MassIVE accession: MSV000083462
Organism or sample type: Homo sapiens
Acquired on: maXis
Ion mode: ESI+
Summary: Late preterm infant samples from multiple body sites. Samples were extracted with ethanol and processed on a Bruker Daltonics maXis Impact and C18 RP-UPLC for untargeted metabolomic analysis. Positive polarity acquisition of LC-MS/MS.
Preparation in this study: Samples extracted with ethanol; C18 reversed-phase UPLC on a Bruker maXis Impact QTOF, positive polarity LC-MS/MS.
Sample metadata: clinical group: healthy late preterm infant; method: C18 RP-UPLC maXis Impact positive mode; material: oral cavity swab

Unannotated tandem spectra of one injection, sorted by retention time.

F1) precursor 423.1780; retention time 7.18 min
423.1779   1.00
301.1413   0.31
420.2803   0.23
421.2835   0.08
302.1440   0.07
105.0334   0.03
371.2124   0.03
353.1998   0.02
162.9776   0.02
180.9915   0.02
335.1916   0.01
163.0552   0.01
152.9946   0.01
163.0745   0.01
354.1976   0.01
277.0950   0.01
419.2782   0.01
420.1534   0.01
215.0212   0.01
291.1990   0.01
133.0857   0.01
339.2204   0.01

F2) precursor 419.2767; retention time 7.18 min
419.2769   1.00
163.0747   0.10
105.0347   0.05
301.1413   0.05
293.1331   0.03
371.2102   0.03
353.1988   0.01
171.0656   0.01
333.1640   0.01
142.0611   0.01
164.0806   0.01
197.0099   0.01
417.2488   0.01
294.1386   0.01
112.0501   0.01

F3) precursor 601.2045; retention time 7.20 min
601.2047   1.00
381.0942   0.26
233.0785   0.22
382.0975   0.06
479.1685   0.05
365.1369   0.03
133.0868   0.03
599.3576   0.03
234.0816   0.03
89.0614   0.02
261.1088   0.02
480.1701   0.02
177.1124   0.01
163.0759   0.01
144.0773   0.01
409.1233   0.01
149.0606   0.01
261.2199   0.01
121.0653   0.01
105.0331   0.01
305.2486   0.01
451.2335   0.01
383.1006   0.01
421.1229   0.01
407.2043   0.01
85.1026   0.01

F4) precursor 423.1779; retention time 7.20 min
423.1789   1.00
301.1413   0.30
420.2821   0.27
421.2824   0.08
371.2116   0.08
180.9906   0.05
353.2009   0.05
302.1449   0.03
105.0351   0.02
152.9955   0.02
163.0763   0.02
265.2503   0.01
354.2027   0.01
121.0986   0.01
419.2756   0.01
134.9830   0.01
303.1533   0.01
365.1374   0.01
119.0875   0.01

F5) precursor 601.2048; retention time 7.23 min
601.2046   1.00
381.0943   0.20
233.0785   0.17
479.1678   0.13
382.0978   0.05
480.1707   0.04
133.0867   0.02
599.3572   0.02
365.1357   0.02
234.0815   0.02
261.1099   0.02
89.0616   0.01
163.0755   0.01
421.1271   0.01
177.1114   0.01
121.0646   0.01
409.1268   0.01
383.1007   0.01
149.0595   0.01
171.0417   0.01
407.0560   0.01
105.0341   0.01
261.2228   0.01
451.2312   0.01

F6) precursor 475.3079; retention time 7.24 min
475.3064   1.00
473.3455   0.75
472.2975   0.34
472.8021   0.23
473.3058   0.18
133.0867   0.11
89.0614   0.09
177.1121   0.07
251.0803   0.05
277.0953   0.04
450.2816   0.04
215.0224   0.03
221.1381   0.03
144.0779   0.03
154.0847   0.03
473.7988   0.03
147.1176   0.02
318.2061   0.02
347.1288   0.02
371.2397   0.02
85.1043   0.02
105.0357   0.02
159.1177   0.02
303.1137   0.02
117.0923   0.02
123.1227   0.02
473.2177   0.02
87.0462   0.02

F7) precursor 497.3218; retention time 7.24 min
497.3199   1.00
494.3120   0.28
494.8142   0.25
133.0874   0.09
177.1118   0.08
495.3154   0.08
89.0609   0.08
494.5660   0.06
144.0771   0.04
495.5729   0.03
261.1089   0.03
85.1036   0.03
340.2204   0.03
494.2442   0.03
207.0513   0.02
251.0775   0.02
433.1942   0.02
163.0760   0.02
102.0688   0.02
333.1888   0.02
221.1388   0.02
105.0337   0.02
233.0713   0.02
165.0919   0.02
131.0849   0.02
285.0638   0.02

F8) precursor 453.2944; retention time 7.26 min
453.2938   1.00
450.2834   0.70
450.7882   0.48
89.0611   0.15
251.0804   0.13
133.0856   0.10
451.2760   0.10
277.0942   0.07
177.1135   0.07
251.0567   0.06
296.1956   0.05
149.0582   0.05
207.0545   0.05
181.0345   0.05
151.0757   0.05
428.2739   0.04
71.0886   0.04
289.1562   0.03
321.1233   0.03
85.1026   0.03
365.1523   0.03
318.2041   0.03
196.0850   0.03
451.7892   0.03
144.0785   0.03
105.0299   0.03
303.1042   0.03
233.0677   0.03

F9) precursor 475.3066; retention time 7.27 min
473.3450   1.00
475.3058   0.85
472.2982   0.36
472.7993   0.23
133.0863   0.12
177.1131   0.06
89.0615   0.06
233.0666   0.05
207.0541   0.03
154.0856   0.03
333.1876   0.03
251.0765   0.03
142.0849   0.02
105.0332   0.02
251.0560   0.02
85.1051   0.02
163.0758   0.02
419.2292   0.02
321.1264   0.02
109.1019   0.02
473.2295   0.02

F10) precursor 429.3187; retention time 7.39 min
429.3190   1.00
251.0798   0.02
277.0948   0.01
89.0623   0.01
133.0858   0.01
207.0550   0.01
274.1815   0.01
233.0714   0.01
406.2599   0.01
189.0414   0.01
105.0341   0.01

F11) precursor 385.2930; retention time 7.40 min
385.2922   1.00
207.0544   0.03
251.0792   0.03
277.0976   0.03
362.2359   0.02
321.1225   0.02
163.0267   0.02
181.0389   0.01
233.0692   0.01
230.1528   0.01
225.0618   0.01
278.1012   0.01
362.7322   0.01
145.0153   0.01
183.0787   0.01
161.0667   0.01
196.0848   0.01
205.0926   0.01
249.1194   0.01
295.1082   0.01
293.1436   0.01
365.1510   0.01
252.0872   0.01
343.2054   0.01
89.0602   0.01
149.0573   0.01
275.1924   0.01
296.1936   0.01

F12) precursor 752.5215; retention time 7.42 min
751.5178   1.00
752.5211   0.40

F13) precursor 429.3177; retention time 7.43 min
429.3189   1.00
251.0769   0.04
277.0955   0.04
274.1813   0.03
427.3085   0.03
89.0610   0.03
406.2574   0.02
207.0528   0.02
277.1365   0.02
365.1488   0.02
371.1837   0.02
105.0360   0.02
233.0723   0.01
133.0869   0.01
183.0793   0.01
249.1169   0.01
145.1033   0.01
247.0480   0.01
321.1253   0.01

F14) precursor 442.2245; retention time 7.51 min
389.1698   1.00
315.0970   0.73
179.0679   0.63
259.0338   0.54
333.1071   0.42
180.9897   0.40
343.1647   0.20
371.1599   0.17
287.1014   0.15
177.0289   0.13
277.0455   0.13
217.9746   0.11
152.9953   0.10
162.9795   0.09
345.1797   0.08
274.0372   0.07
246.0057   0.07
230.1543   0.07
198.9997   0.07
390.1728   0.06
302.0673   0.06
231.0402   0.06
289.1180   0.06
285.0424   0.05
159.0189   0.05
316.0995   0.05
197.0777   0.05
330.0975   0.04

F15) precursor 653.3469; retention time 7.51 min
302.0681   1.00
330.1000   0.89
358.1305   0.89
274.0361   0.82
442.2259   0.78
386.1627   0.74
337.1050   0.60
414.1950   0.57
246.0062   0.46
184.0733   0.31
442.7252   0.28
445.2332   0.28
386.6630   0.27
217.9737   0.25
133.0861   0.24
414.6936   0.23
230.1528   0.16
443.2267   0.12
338.1090   0.12
89.0620   0.11
503.0772   0.09
331.1021   0.09
177.1122   0.08
547.0688   0.07
441.2777   0.07
559.1412   0.07
359.1355   0.07
491.0020   0.07

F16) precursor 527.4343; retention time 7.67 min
525.3512   1.00
133.0865   0.86
525.8536   0.55
89.0612   0.55
177.1118   0.34
327.2002   0.25
509.4035   0.13
85.1035   0.12
183.2109   0.11
283.1732   0.05
221.1388   0.05
71.0878   0.05
127.1502   0.04
239.1444   0.04
189.1641   0.04
134.0908   0.04
511.3471   0.04
510.4171   0.03
315.2910   0.03
191.1774   0.03
135.1127   0.03
328.2033   0.03
113.1332   0.03
99.1215   0.02
525.8008   0.02
131.0694   0.02
524.3494   0.02
451.3198   0.02

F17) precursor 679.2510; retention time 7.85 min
365.1351   1.00
337.1046   0.50
677.4816   0.49
366.1392   0.18
338.1078   0.10
367.1407   0.03

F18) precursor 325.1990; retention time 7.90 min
186.2216   1.00
325.2003   0.53
215.0226   0.17
187.2256   0.12
160.9905   0.11
178.9997   0.09
197.0133   0.08

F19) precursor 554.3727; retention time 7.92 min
554.3727   1.00
551.3577   0.06
551.8611   0.04
552.3601   0.03
177.1111   0.02
133.0884   0.02
117.0901   0.02
89.0621   0.02
551.2850   0.02
313.1970   0.02
371.2370   0.02
447.2912   0.02
389.2499   0.01
255.1621   0.01
505.3383   0.01
157.1087   0.01

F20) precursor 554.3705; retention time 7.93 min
554.3724   1.00
551.3635   0.06
551.8628   0.04
203.1116   0.02
552.3417   0.02
175.1302   0.02
89.0619   0.02
389.2518   0.02
95.0883   0.01
347.1732   0.01
551.2837   0.01
117.0909   0.01
546.3798   0.01

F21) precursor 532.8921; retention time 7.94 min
531.3853   1.00
117.0900   0.15
175.1351   0.10
157.1242   0.07
530.3671   0.05
99.0805   0.04
233.1710   0.04

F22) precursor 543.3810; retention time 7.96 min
337.1057   1.00
117.0906   0.39
133.0849   0.35
505.3329   0.31
175.1331   0.26
447.2938   0.25
89.0612   0.23
313.2006   0.23
389.2521   0.21
331.2150   0.19
541.3050   0.18
233.0756   0.15
540.5311   0.12
255.1587   0.11
543.3807   0.11
73.0648   0.11
157.1231   0.10
448.2943   0.10
115.0770   0.10
333.2961   0.10
233.1743   0.10

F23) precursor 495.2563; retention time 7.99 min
495.2541   1.00
439.1938   0.47
383.1306   0.35
493.3316   0.16
440.1925   0.15
327.0647   0.10
133.0873   0.09
384.1305   0.07
331.2112   0.05
492.5489   0.04
441.1944   0.03
149.0613   0.03
492.3430   0.03

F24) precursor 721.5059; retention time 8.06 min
721.5087   1.00
184.0733   0.05
718.4647   0.05
719.4755   0.04
337.1035   0.04

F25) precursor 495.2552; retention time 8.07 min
495.2554   1.00
493.3300   0.40
439.1919   0.30
440.1979   0.10
383.1281   0.06
441.2007   0.03
89.0625   0.03
133.0866   0.02
205.0220   0.02
251.0272   0.02
492.3475   0.02

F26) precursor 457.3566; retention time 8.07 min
455.3505   1.00
421.3474   0.47
437.3426   0.18
439.3544   0.17
422.3543   0.15
175.1490   0.08
133.1025   0.05
403.3327   0.05
173.1324   0.05
438.3478   0.05
259.2052   0.04
135.1182   0.04
193.1563   0.04
215.1415   0.04
217.1603   0.04
121.1011   0.04
187.1487   0.04
149.1346   0.03
149.0594   0.03
423.3528   0.03
121.0650   0.03
137.0972   0.03
119.0877   0.03
201.1645   0.03
189.1634   0.03
191.1802   0.03
177.1291   0.03
233.1566   0.03

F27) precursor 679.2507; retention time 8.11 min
365.1350   1.00
337.1041   0.47
366.1385   0.21
338.1079   0.09
677.4833   0.08
367.1398   0.02

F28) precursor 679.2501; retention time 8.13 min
365.1358   1.00
337.1043   0.53
366.1390   0.22
338.1078   0.09
677.4781   0.05
367.1400   0.04

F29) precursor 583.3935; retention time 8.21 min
583.3920   1.00
262.9948   0.13
264.0000   0.05
180.9906   0.05
580.3884   0.04
234.9979   0.03
319.0566   0.03
236.0036   0.03
117.0924   0.02
264.9983   0.02
267.1525   0.02
505.3328   0.02
337.1015   0.02
389.2497   0.02
558.0095   0.02
152.9936   0.02
198.9998   0.02
181.9934   0.02
244.9845   0.02
581.3819   0.01
219.0059   0.01
295.0852   0.01
175.1294   0.01
313.1950   0.01
237.0070   0.01
157.1253   0.01
331.2072   0.01
245.9877   0.01

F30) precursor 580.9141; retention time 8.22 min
262.9943   1.00
180.9893   0.50
235.0000   0.32
244.9841   0.19
319.0573   0.14
237.0517   0.09
219.0054   0.08
449.1925   0.07
152.9948   0.07
263.9969   0.07
198.9999   0.07
216.9890   0.07
162.9785   0.07
393.1311   0.05
375.1221   0.05
291.0630   0.04
293.1148   0.04
275.0666   0.03
191.0099   0.03
337.0695   0.03
281.0050   0.03
145.0050   0.03
236.0025   0.03
320.0608   0.02
264.9979   0.02
347.1226   0.02

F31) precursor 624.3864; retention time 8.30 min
622.0280   1.00
540.0045   0.10
477.9881   0.04
558.0151   0.03
475.9926   0.02

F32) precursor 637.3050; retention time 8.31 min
581.2418   1.00
637.3046   0.39
393.0852   0.36
525.1796   0.33
582.2450   0.33
337.0225   0.30
526.1840   0.10
147.1165   0.09
583.2504   0.06
394.0884   0.06
469.1177   0.06
338.0256   0.05
239.0472   0.04
325.1979   0.03
295.1088   0.03
337.1045   0.02

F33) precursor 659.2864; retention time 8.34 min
659.2881   1.00
657.4586   0.12
639.3083   0.06
133.0884   0.04
337.1035   0.04
149.0627   0.04
601.3188   0.04

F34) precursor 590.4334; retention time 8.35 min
397.2166   1.00
379.2099   0.94
117.0926   0.56
175.1331   0.50
533.2499   0.46
323.1425   0.42
189.0373   0.41
108.0862   0.36
180.9900   0.35
295.1498   0.32
143.0339   0.32
233.0912   0.22
398.2303   0.21
590.4371   0.21
115.0753   0.20
587.3705   0.19
157.1232   0.17
380.2059   0.16
87.0449   0.16
233.1755   0.15
221.0768   0.15
588.4224   0.15
278.9896   0.15
477.1927   0.14
365.1438   0.14
171.0286   0.14

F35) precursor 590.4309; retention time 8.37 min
397.2205   1.00
379.2083   0.92
117.0915   0.85
533.2495   0.62
587.4102   0.59
180.9907   0.53
175.1325   0.48
143.0343   0.46
323.1456   0.45
157.1217   0.39
171.0307   0.32
245.0984   0.31
115.0765   0.31
189.0391   0.31
380.2114   0.30
295.1541   0.26
87.0483   0.25
209.0563   0.25
221.0775   0.22
101.0979   0.22
398.2218   0.21
411.3691   0.21
99.0102   0.20
108.0864   0.20
99.0818   0.18
337.1058   0.18
227.0864   0.18
251.1004   0.18

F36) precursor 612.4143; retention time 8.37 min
612.4133   1.00
180.9879   0.05
315.0949   0.04
269.1362   0.03
609.3306   0.03
175.1326   0.02
447.2938   0.02
609.4091   0.02
117.0911   0.02
209.0550   0.02
179.0681   0.02
610.3341   0.02
417.2343   0.02
317.1711   0.02
409.1220   0.01
609.9014   0.01
283.2603   0.01
563.3756   0.01
267.1544   0.01
157.1043   0.01
561.2322   0.01
331.0891   0.01
233.1712   0.01
333.1069   0.01
505.3361   0.01
275.0297   0.01
331.2094   0.01
515.2474   0.01

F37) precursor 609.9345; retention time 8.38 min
117.0913   1.00
175.1327   0.64
180.9895   0.63
447.2891   0.59
283.2636   0.56
233.1751   0.49
157.1053   0.47
607.4144   0.40
389.2471   0.34
417.2378   0.31
209.0567   0.30
353.0648   0.28
337.1157   0.26
505.3311   0.26
265.1246   0.24
313.2030   0.24
155.0684   0.24
99.0091   0.22
256.1589   0.21
189.0407   0.20
278.9888   0.20
81.0317   0.20
448.2919   0.19
563.3640   0.18
409.1227   0.18
173.0838   0.18
99.0797   0.17

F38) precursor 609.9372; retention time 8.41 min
117.0908   1.00
505.3369   0.67
175.1326   0.65
389.2486   0.63
447.2947   0.59
313.1957   0.46
180.9905   0.34
233.1740   0.31
563.3825   0.30
209.0591   0.26
157.1223   0.24
331.2115   0.23
564.3787   0.21
607.4038   0.20
387.2357   0.18
371.2383   0.18
283.2634   0.17
157.1036   0.17
215.1296   0.16
337.0984   0.16
197.1179   0.16
361.1797   0.16
155.0766   0.16
429.2855   0.16
115.0744   0.15

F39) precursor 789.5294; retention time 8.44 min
789.5317   1.00
184.0730   0.70
309.2808   0.05
337.1054   0.04
310.2843   0.03
551.3156   0.03
185.0735   0.03
365.1370   0.03
445.2307   0.03
311.2884   0.02
605.5441   0.02

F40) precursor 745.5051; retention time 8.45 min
745.5056   1.00
184.0728   0.05
310.2813   0.05
309.2795   0.03
311.2836   0.01
133.0842   0.01
365.1368   0.01
743.4875   0.01
89.0608   0.01
742.5534   0.01
743.4025   0.01
337.0976   0.01

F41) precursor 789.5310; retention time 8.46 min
184.0728   1.00
789.5321   0.80
185.0752   0.07
445.2296   0.04
337.1060   0.03
551.3139   0.03
310.2862   0.03
309.2779   0.02
365.1331   0.02
475.3242   0.02

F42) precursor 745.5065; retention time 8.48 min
745.5062   1.00
184.0725   0.08
309.2820   0.03
310.2849   0.02
365.1344   0.02
311.2835   0.02
742.4757   0.02
337.1064   0.02
743.4961   0.02
133.0850   0.01
743.4301   0.01
265.1661   0.01
743.8924   0.01

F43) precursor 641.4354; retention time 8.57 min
641.4352   1.00
325.1974   0.12
337.1075   0.08
117.0919   0.07
639.4450   0.04
447.2906   0.03
338.1102   0.03
326.2003   0.02
638.4315   0.02
639.3971   0.02
389.2481   0.01
429.2752   0.01
371.2417   0.01
175.1330   0.01
233.1753   0.01
327.2003   0.01
639.8898   0.01
157.1045   0.01

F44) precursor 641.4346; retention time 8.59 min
641.4338   1.00
325.1978   0.07
337.1042   0.06
117.0924   0.04
175.1325   0.02
389.2517   0.02
563.3744   0.02
505.3306   0.02
447.2910   0.02
233.1730   0.02
313.1978   0.01
621.4170   0.01
639.4463   0.01
157.1225   0.01
186.1242   0.01
115.0770   0.01
371.2396   0.01
255.1515   0.01
639.3862   0.01
638.9349   0.01
297.2767   0.01
338.1049   0.01
638.4378   0.01
157.1037   0.01
81.0304   0.01
506.3409   0.01
176.1401   0.01
639.8812   0.01

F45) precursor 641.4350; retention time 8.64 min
641.4346   1.00
325.1986   0.04
337.1061   0.03
447.2916   0.03
389.2491   0.03
175.1314   0.02
117.0917   0.02
313.1954   0.02
505.3358   0.01
563.3724   0.01
621.4195   0.01
303.1364   0.01
157.1040   0.01
638.4364   0.01
390.2577   0.01
448.2953   0.01
338.1125   0.01
331.2202   0.01
255.1579   0.01
622.4318   0.01
115.0760   0.01
326.1997   0.01
99.0792   0.01
506.3418   0.01
233.1715   0.01
445.2715   0.01
564.3784   0.01
387.2365   0.01

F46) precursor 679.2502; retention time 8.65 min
365.1351   1.00
337.1041   0.44
366.1390   0.21
338.1066   0.10
677.4478   0.03
367.1390   0.02

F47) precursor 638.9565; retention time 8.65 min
337.1054   1.00
325.1965   0.95
117.0915   0.59
447.2909   0.53
175.1317   0.42
233.1713   0.41
389.2490   0.40
331.2096   0.35
505.3325   0.34
115.0756   0.23
621.4136   0.19
371.2383   0.18
563.3820   0.18
637.4210   0.17
291.2137   0.15
313.1965   0.15
303.1474   0.15
564.3817   0.14
635.4367   0.13
157.1223   0.13
448.2912   0.13
429.2874   0.13
622.4282   0.12
326.2032   0.12
99.0807   0.11
311.2968   0.10
255.1655   0.10

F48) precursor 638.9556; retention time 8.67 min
325.1971   1.00
337.1031   0.75
117.0923   0.72
505.3389   0.42
175.1333   0.41
389.2524   0.39
313.2001   0.39
563.3712   0.35
326.1993   0.32
621.4200   0.28
186.1227   0.25
157.1045   0.24
635.4324   0.22
115.0777   0.21
637.4265   0.21
447.2888   0.19
338.1127   0.17
503.3197   0.17
371.2332   0.16
331.2023   0.16
81.0339   0.15
387.2334   0.14
233.1738   0.14
291.2163   0.13
636.4589   0.13
448.2949   0.13
108.0877   0.12
564.3832   0.12

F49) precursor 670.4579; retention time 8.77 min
670.4573   1.00
117.0915   0.06
175.1327   0.04
365.1373   0.03
325.1960   0.03
389.2491   0.02
563.3810   0.02
667.5092   0.02
157.1038   0.01
331.2082   0.01
371.2390   0.01
81.0330   0.01
447.2839   0.01
115.0772   0.01
506.3395   0.01
668.5139   0.01
505.3345   0.01
667.4326   0.01
186.1237   0.01
621.4182   0.01
187.0963   0.01
255.1565   0.01
487.3210   0.01

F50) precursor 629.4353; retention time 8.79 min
626.4122   1.00
626.9132   0.77
627.4172   0.41
115.0751   0.17
627.9210   0.11
603.9128   0.05
603.4043   0.05
626.8516   0.05
116.0797   0.04
626.0500   0.04
447.2975   0.04
117.0898   0.04
311.1720   0.04
387.2323   0.03

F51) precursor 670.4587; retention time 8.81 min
670.4575   1.00
117.0914   0.03
505.3356   0.03
447.2900   0.02
175.1330   0.02
621.4198   0.01
233.1773   0.01
389.2521   0.01
563.3787   0.01
331.2062   0.01
667.4454   0.01
157.1046   0.01
365.1385   0.01
186.1231   0.01
99.0823   0.01
255.1570   0.01
313.1994   0.01
667.5081   0.01
668.5117   0.01
429.2817   0.01
